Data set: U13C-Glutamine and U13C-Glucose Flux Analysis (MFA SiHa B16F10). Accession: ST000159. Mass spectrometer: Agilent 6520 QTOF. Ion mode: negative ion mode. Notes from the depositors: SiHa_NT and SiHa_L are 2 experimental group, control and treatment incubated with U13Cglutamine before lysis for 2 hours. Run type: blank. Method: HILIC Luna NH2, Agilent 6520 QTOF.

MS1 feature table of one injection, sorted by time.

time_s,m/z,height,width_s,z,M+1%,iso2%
1087,533.815,1.8e3,63,-,-,-
1087,297.032,1.2e3,27,-,-,-
1087,483.886,9.4e2,9,-,-,-
1088,155.063,1.3e3,9,-,-,-
1088,381.907,1.3e3,21,-,-,-
1088,460.975,1.1e3,35,-,-,-
1088,357.999,9.5e2,14,-,-,-
1089,476.310,1.1e3,13,-,-,-
1089,276.883,1.0e3,63,-,-,-
1089,358.886,1.0e3,24,-,-,-
1090,657.796,1.5e3,66,-,-,-
1090,494.942,1.0e3,36,-,-,-
1090,516.842,9.7e2,16,-,-,-
1091,261.130,1.5e3,23,-,-,-
1091,400.866,1.1e3,36,-,-,-
1091,176.934,1.0e3,26,-,-,-
1091,233.058,9.4e2,16,-,-,-
1092,196.998,1.9e3,48,-,-,-
1092,345.018,1.0e3,11,-,-,-
1093,448.268,1.5e3,92,-,-,-
1093,521.851,1.2e3,27,-,-,-
1094,340.898,1.1e3,14,-,-,-
1094,382.906,1.0e3,28,-,-,-
1095,607.387,1.6e3,26,-,-,-
1095,420.234,1.0e3,14,-,-,-
1096,595.819,1.1e3,43,-,-,-
1096,539.951,1.0e3,51,-,-,-
1096,146.031,9.8e2,4,-,-,-
1096,430.250,9.6e2,86,-,-,-
1096,363.207,9.6e2,20,-,-,-
1096,483.890,9.5e2,12,-,-,-
1097,318.151,1.3e3,11,-,-,-
1097,176.899,1.2e3,18,-,-,-
1097,478.843,1.1e3,53,-,-,-
1099,461.295,1.8e3,26,-,-,-
1099,537.952,1.0e3,48,-,-,-
1100,260.923,1.9e3,114,-,-,-
1100,473.296,1.4e3,10,-,-,-
1100,490.806,1.0e3,56,-,-,-
1101,210.933,1.3e3,58,-,-,-
